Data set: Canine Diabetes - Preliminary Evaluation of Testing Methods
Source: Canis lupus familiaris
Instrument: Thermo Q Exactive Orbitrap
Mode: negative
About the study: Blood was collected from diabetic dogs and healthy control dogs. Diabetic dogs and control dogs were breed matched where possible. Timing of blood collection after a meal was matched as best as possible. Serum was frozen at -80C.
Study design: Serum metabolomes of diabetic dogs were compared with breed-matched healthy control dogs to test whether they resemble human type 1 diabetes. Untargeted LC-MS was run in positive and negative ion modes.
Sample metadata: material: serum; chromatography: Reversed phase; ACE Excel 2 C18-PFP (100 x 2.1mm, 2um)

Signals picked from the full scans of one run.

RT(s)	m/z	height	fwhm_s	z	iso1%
3	148.0266	2.1e5	1	-	-
3	126.9361	2.0e5	1	-	-
3	173.0581	2.0e5	1	-	-
3	174.0422	1.9e5	1	-	-
3	187.0487	1.9e5	1	-	-
3	96.0201	1.9e5	1	-	-
3	227.0549	1.8e5	1	-	-
3	186.0533	1.8e5	1	-	-
3	177.0531	1.7e5	1	-	-
3	198.0534	1.6e5	1	-	-
3	217.0592	1.6e5	1	-	-
3	176.0215	1.6e5	1	-	-
3	82.0406	1.4e5	1	-	-
3	189.0643	1.4e5	1	-	-
3	212.0439	1.4e5	1	-	-
3	213.0644	1.4e5	1	-	-
3	172.0378	1.4e5	1	-	-
3	200.0328	1.4e5	1	-	-
3	201.0644	1.4e5	1	-	-
3	179.0572	1.4e5	1	-	-
3	201.0532	1.4e5	1	-	-
3	169.0477	1.4e5	1	-	-
3	164.0213	1.4e5	1	-	-
3	137.0470	1.3e5	1	-	-
3	194.0303	1.3e5	1	-	-
3	218.0426	1.3e5	1	-	-
3	228.0388	1.3e5	1	-	-
3	214.0597	1.3e5	1	-	-
3	221.0542	1.2e5	1	-	-
3	183.0425	1.2e5	1	-	-
3	80.9163	1.2e5	1	-	-
3	215.0436	1.2e5	1	-	-
3	226.0597	1.1e5	1	-	-
3	163.0267	1.1e5	1	-	-
3	214.0485	1.1e5	1	-	-
3	216.0639	1.1e5	1	-	-
3	236.0650	1.1e5	1	-	-
3	78.9184	1.0e5	1	-	-
3	110.0473	1.0e5	1	-	-
3	199.0375	1.0e5	1	-	-
3	227.0435	9.8e4	1	-	-
3	200.0690	9.6e4	1	-	-
3	203.0319	9.4e4	1	-	-
3	229.0592	9.4e4	1	-	-
3	177.0642	9.2e4	1	-	-
3	216.0752	9.1e4	1	-	-
3	225.0628	9.0e4	1	-	-
3	242.0546	8.9e4	1	-	-
3	211.0486	8.9e4	1	-	-
3	190.0373	8.5e4	1	-	-
3	241.0709	8.3e4	1	-	-
3	203.0688	8.0e4	1	-	-
3	242.0657	8.0e4	1	-	-
3	245.0655	7.0e4	1	-	-
3	134.8948	5.2e5	1	-	-
3	150.9416	5.2e5	1	-	-
3	163.8975	3.8e5	1	-	-
3	84.9508	3.4e5	1	-	-
3	850.5608	2.4e5	1	-	-
3	165.0414	2.3e5	1	-	-
3	163.0627	2.3e5	1	-	-
3	149.9945	2.3e5	1	-	-
3	854.5918	2.2e5	1	-	-
3	123.9022	1.9e5	2	-	-
3	374.9065	1.7e5	1	-	-
3	203.9368	1.7e5	1	-	-
3	165.9059	1.6e5	1	-	-
3	452.9229	1.5e5	1	-	-
3	171.0676	1.3e5	1	-	-
3	159.0676	1.0e5	1	-	-
3	123.0564	9.5e4	1	-	-
3	179.0198	9.2e4	1	-	-
3	162.9825	7.8e4	3	-	-
3	186.0785	7.2e4	1	-	-
4	114.9339	6.0e5	1	-	-
4	830.5919	4.9e5	1	1	55
4	146.9234	3.9e5	1	-	-
4	109.9860	3.5e5	1	-	-
4	384.9355	2.9e5	1	-	-
4	118.9272	2.8e5	1	-	-
4	99.9255	2.1e5	1	-	-
4	194.9243	2.0e5	1	-	-
4	252.9035	1.7e5	1	-	-
4	260.9163	1.6e5	1	-	-
4	216.8536	1.6e5	1	-	-
4	328.9040	1.5e5	1	-	-
4	129.9759	1.5e5	1	-	-
4	148.9188	1.5e5	1	-	-
4	91.0297	9.0e4	2	-	-
4	102.9329	7.4e4	1	-	-
4	258.9157	5.6e5	1	-	-
4	326.9035	4.1e5	1	-	-
4	394.8908	3.1e5	1	-	-
4	310.9312	3.0e5	1	-	-
4	128.9597	2.2e5	1	-	-
4	132.8679	2.1e5	4	-	-
4	134.8654	1.9e5	5	-	-
4	378.9185	1.6e5	1	-	-
4	121.0295	1.5e5	1	-	-
4	143.9238	1.4e5	1	-	-
4	113.9808	1.4e5	2	-	-
4	320.8879	1.2e5	2	-	-
4	137.0242	9.9e4	1	-	-
4	213.0544	7.7e4	1	-	-
4	145.9418	7.2e4	2	-	-
4	136.8628	7.1e4	4	-	-
4	109.0407	6.0e5	2	-	-
4	125.0357	3.8e5	1	-	-
4	178.9778	3.4e5	1	-	-
4	107.0251	3.2e5	1	-	-
4	152.9785	3.0e5	5	-	-
4	111.0200	3.0e5	1	-	-
4	148.0517	2.6e5	1	-	-
4	102.9488	2.5e5	2	-	-
4	231.9315	2.3e5	3	1	12
4	140.0467	2.3e5	1	-	-
4	164.9570	2.1e5	1	-	-
4	124.0517	2.1e5	2	-	-
4	123.0201	2.0e5	2	-	-
4	240.9110	1.7e5	1	-	-
4	164.0467	1.6e5	1	-	-
4	308.8639	1.6e5	1	-	-
4	121.0408	1.5e5	2	-	-
4	95.0248	1.5e5	1	-	-
4	184.9290	1.5e5	2	-	-
4	127.0514	1.4e5	1	-	-
4	140.9862	1.3e5	3	-	-
4	255.9162	1.1e5	1	-	-
4	177.8999	1.1e5	2	-	-
4	154.9743	1.1e5	1	-	-
4	97.0404	1.0e5	2	-	-
4	207.9313	9.0e4	1	-	-
4	336.8587	8.6e4	1	-	-
4	185.9334	7.3e4	1	-	-
4	82.0294	7.1e4	1	-	-
4	99.9488	6.9e4	1	-	-
4	130.0146	4.6e5	4	-	-
4	84.0087	3.3e5	1	-	-
4	114.0196	2.2e5	20	-	-
4	124.0278	1.8e5	1	-	-
4	99.0197	1.5e5	5	-	-
4	98.0245	1.5e5	1	-	-
4	75.0082	1.4e5	34	-	-
4	155.9915	1.2e5	1	-	-
4	157.0255	1.2e5	2	-	-
4	102.0195	1.1e5	5	-	-
4	139.0151	8.8e4	1	-	-
5	188.9128	4.2e5	31	-	-
5	103.0034	3.0e5	5	-	-
5	232.9027	4.3e5	31	-	-
5	185.9131	2.0e5	2	1	14
5	344.8798	9.9e4	4	-	-
5	171.9105	8.2e4	2	-	-
5	229.9158	6.9e4	7	-	-
5	178.8840	2.1e5	12	-	-
5	207.0508	1.2e5	10	-	-
6	164.8360	2.4e5	9	-	-
6	161.0456	1.5e5	8	-	-
7	197.8079	2.0e5	9	-	-
7	195.8109	1.6e5	6	-	-
7	199.8050	8.9e4	9	-	-
7	82.9714	8.2e4	20	-	-
7	88.8992	6.8e4	2	-	-
8	92.0067	1.2e5	7	-	-
8	92.0250	4.8e5	7	-	-
8	89.0098	1.4e5	3	-	-
8	72.9925	4.9e5	32	-	-
8	148.9439	7.8e4	30	-	-
9	138.0309	1.5e5	12	-	-
9	100.9879	7.6e4	5	-	-
10	103.0146	1.7e5	33	-	-
10	92.0066	1.2e5	1	-	-
11	100.9879	8.0e4	3	-	-
13	89.0750	9.0e4	4	-	-
13	100.9878	7.5e4	1	-	-
14	112.9990	2.7e5	32	1	2
14	257.8190	8.1e4	22	-	-
14	88.8992	7.8e4	4	-	-
14	92.0066	1.4e5	2	-	-
14	255.8220	8.5e4	31	-	-
15	92.0250	2.8e5	4	-	-
17	127.0149	8.2e4	34	-	-
17	89.0759	7.3e4	2	-	-
19	100.9879	7.7e4	4	-	-
19	133.0143	1.3e5	29	-	-
20	92.0250	1.6e5	1	-	-
20	100.9879	8.9e4	2	-	-
21	92.0066	1.5e5	15	-	-
22	196.9206	8.4e4	31	-	-
25	89.0107	1.4e5	4	-	-
25	100.9879	9.0e4	6	-	-
27	89.0751	9.2e4	1	-	-
27	186.9648	1.5e5	31	-	-
27	88.8990	7.5e4	3	-	-
27	92.0250	1.0e5	11	-	-
28	93.0075	7.4e4	34	-	-
29	198.9363	1.8e5	32	-	-
29	178.9834	1.9e5	27	-	-
29	100.9879	8.8e4	4	-	-
30	90.9920	3.7e5	32	-	-
30	148.9546	9.2e4	33	-	-
30	221.9408	7.9e4	33	-	-
31	88.9650	1.6e5	7	-	-
31	96.9693	4.3e5	33	-	-
32	87.0084	2.8e5	33	-	-
32	92.0066	1.4e5	4	-	-
33	100.9879	9.4e4	3	-	-
33	232.9744	1.3e5	26	-	-
33	222.9356	1.1e5	31	-	-
34	118.9986	5.6e5	32	-	-
34	322.8978	2.3e5	31	-	-
34	197.8079	2.4e5	4	-	-
34	199.8050	1.1e5	4	-	-
34	298.9166	2.8e5	22	1	16
34	230.9365	7.2e4	4	-	-
34	320.8857	6.9e4	4	-	-
34	195.8109	1.8e5	4	-	-
34	204.9795	1.0e5	26	-	-
34	207.8367	9.0e4	4	-	-
34	134.9939	1.6e5	30	-	-
35	204.9569	1.3e5	5	-	-
35	205.8396	1.1e5	3	-	-
35	292.9456	7.4e4	2	-	-
36	434.8688	8.4e4	2	-	-
36	136.9323	8.0e4	3	-	-
36	334.9205	1.6e5	3	-	-
36	166.9243	1.6e5	3	-	-
36	178.9490	1.1e5	3	-	-
36	148.9496	1.0e5	3	1	9
36	524.8636	7.2e4	2	-	-
36	290.9481	4.3e5	3	1	18
36	216.9297	2.6e5	3	-	-
36	256.9550	2.0e5	4	-	-
36	302.8984	1.8e5	2	-	-
36	130.9836	1.3e5	3	1	14
36	208.9169	1.2e5	4	-	-
36	150.9628	9.0e4	32	-	-
36	280.9406	8.9e4	3	-	-
36	286.9202	8.2e4	2	1	23
36	346.8881	7.9e4	2	-	-
36	240.8968	7.2e4	3	-	-
36	164.9272	4.9e5	3	-	-
36	304.9140	4.0e5	2	-	-
36	288.9363	1.8e5	2	1	19
36	418.9035	3.3e5	3	1	10
36	136.8721	1.1e5	1	-	-
36	180.8620	1.1e5	1	-	-
36	134.8752	1.0e5	1	-	-
36	372.9012	1.0e5	2	-	-
36	370.8853	6.8e4	2	-	-
37	240.9279	5.7e5	2	1	4
37	150.9828	3.4e5	6	-	-
37	284.9175	1.9e5	2	-	-
37	224.9505	1.6e5	1	1	14
37	132.8679	1.5e5	3	-	-
37	440.8864	1.5e5	1	-	-
37	134.8654	1.4e5	3	-	-
37	530.8807	1.3e5	1	-	-
37	286.9338	1.3e5	1	-	-
37	232.9147	1.1e5	1	-	-
37	330.9249	1.1e5	2	-	-
37	328.9077	9.8e4	2	-	-
37	228.9599	5.1e5	5	1	7
37	308.9154	4.0e5	1	-	-
37	226.9659	3.7e5	2	1	15
37	146.9467	2.6e5	1	-	-
37	164.9568	1.2e5	2	-	-
37	352.9058	1.0e5	1	-	-
37	148.9438	8.8e4	1	-	-
37	300.9021	7.7e4	1	-	-
37	374.8865	7.7e4	1	-	-
37	396.8949	6.9e4	1	-	-
37	268.9526	5.2e5	2	1	9
37	334.9244	4.5e5	2	1	9
37	582.8850	2.8e5	1	-	-
37	376.9030	2.8e5	1	-	-
37	294.9532	2.4e5	1	1	18
37	128.9805	2.3e5	2	-	-
37	178.9573	2.0e5	2	-	-
37	304.9026	1.4e5	1	-	-
37	340.9367	1.4e5	1	-	-
37	512.8795	1.4e5	1	-	-
37	236.9160	1.2e5	1	-	-
37	430.9290	9.9e4	2	-	-
37	336.9409	9.7e4	2	-	-
37	123.9020	9.1e4	1	-	-
37	184.9702	8.6e4	2	-	-
37	222.9470	7.9e4	33	-	-
37	566.9038	7.7e4	2	-	-
37	199.9812	7.2e4	2	-	-
37	84.9902	5.7e5	3	-	-
37	536.8957	5.2e5	1	1	13
37	358.9222	5.1e5	2	1	10
37	380.9042	4.5e5	3	1	8
37	514.8939	3.8e5	2	1	8
37	362.9406	3.1e5	2	1	20
37	446.8753	2.3e5	2	1	13
37	292.9507	1.5e5	2	-	-
37	786.8404	1.4e5	2	-	-
37	378.8882	1.1e5	2	-	-
37	394.8907	1.0e5	2	-	-
37	854.8256	9.6e4	1	-	-
37	116.9344	9.5e4	1	-	-
37	714.8352	9.0e4	1	-	-
37	155.9915	8.8e4	3	-	-
37	716.8474	8.3e4	1	-	-
37	498.9169	7.4e4	1	-	-
38	448.8908	3.7e5	2	1	13
38	516.8780	3.1e5	2	1	21
38	114.9361	2.1e5	1	-	-
38	720.8432	2.1e5	2	-	-
38	788.8317	1.7e5	2	-	-
38	92.0067	1.7e5	7	-	-
38	721.8566	1.4e5	2	-	-
38	686.8588	9.0e4	1	-	-
38	550.8726	7.3e4	2	-	-
38	922.8079	7.0e4	1	-	-
38	648.8753	6.0e5	2	1	14
38	858.8321	3.4e5	2	1	62
38	584.8656	2.7e5	2	1	43
38	402.9112	2.5e5	3	-	-
38	652.8543	2.5e5	2	1	52
38	856.8196	1.6e5	2	-	-
38	687.8643	1.3e5	2	-	-
38	688.8653	1.1e5	2	-	-
38	857.8338	1.0e5	2	-	-
38	760.8507	9.5e4	2	-	-
38	891.8294	9.0e4	1	1	75
38	582.8469	8.1e4	1	-	-
38	244.9288	6.9e4	2	-	-
38	789.8454	1.4e5	2	-	-
38	514.8609	1.3e5	2	1	28
38	924.8077	1.2e5	2	1	69
38	620.8764	1.2e5	2	-	-
38	823.8423	1.1e5	2	-	-
38	824.8391	1.0e5	1	-	-
38	558.8841	1.0e5	2	-	-
38	619.8695	8.6e4	1	-	-
38	618.8621	7.4e4	1	-	-
38	140.9806	7.1e4	3	-	-
38	552.8890	7.0e4	1	-	-
38	654.8692	5.9e5	2	1	48
38	722.8567	5.4e5	2	1	57
38	790.8449	5.1e5	2	1	53
38	926.8198	2.6e5	2	1	57
38	689.8722	2.4e5	2	-	-
38	757.8587	2.1e5	2	-	-
38	755.8536	1.5e5	2	1	75
38	621.8841	1.3e5	2	-	-
38	490.8656	1.1e5	2	-	-
38	860.3411	8.4e4	1	-	-
38	994.8063	8.1e4	2	1	67
38	826.3462	7.4e4	2	-	-
38	724.3675	7.1e4	1	-	-
38	793.3616	3.0e5	2	2	104
38	996.8230	2.9e5	2	1	12
38	590.9027	2.8e5	2	-	-
38	825.8470	1.8e5	2	-	-
38	247.9484	1.3e5	3	-	-
38	893.8352	1.2e5	2	2	56
38	961.8212	9.2e4	2	-	-
38	792.3545	8.5e4	2	-	-
38	602.8460	8.1e4	2	-	-
38	630.8796	8.0e4	2	-	-
38	937.3215	7.2e4	1	-	-
38	758.3598	7.1e4	2	-	-
38	690.3732	7.0e4	1	-	-
39	894.8416	5.0e5	2	1	18
39	766.8541	2.8e5	2	1	25
39	800.8486	2.3e5	1	1	27
39	732.8620	2.2e5	1	-	-
39	691.3806	2.1e5	2	-	-
39	622.8913	2.0e5	2	-	-
39	861.3504	1.9e5	2	2	120
39	876.8214	1.7e5	2	1	19
39	835.3430	9.8e4	1	2	71
39	959.8145	6.8e4	2	1	61
39	962.8281	3.5e5	2	-	-
39	759.3681	2.9e5	2	1	8
39	827.3560	2.7e5	2	2	50
39	808.8346	2.5e5	1	-	-
39	834.8405	2.5e5	2	1	28
39	698.8663	2.4e5	2	1	16
39	936.8224	1.7e5	1	-	-
39	895.3430	1.6e5	2	2	59
39	970.8151	1.4e5	1	-	-
39	963.3287	1.4e5	1	-	-
39	801.3474	1.1e5	1	2	58
39	664.8752	9.3e4	1	-	-
39	692.8433	9.2e4	2	-	-
39	604.8717	5.8e5	2	1	11
39	798.8163	4.7e5	1	-	-
39	866.8038	4.5e5	1	-	-
39	672.8593	4.1e5	2	1	16
39	740.8466	3.6e5	2	-	-
39	934.7920	3.5e5	1	-	-
39	128.9597	3.1e5	2	-	-
39	725.3740	3.0e5	2	2	118
39	795.8376	2.4e5	1	-	-
39	727.8489	2.4e5	1	-	-
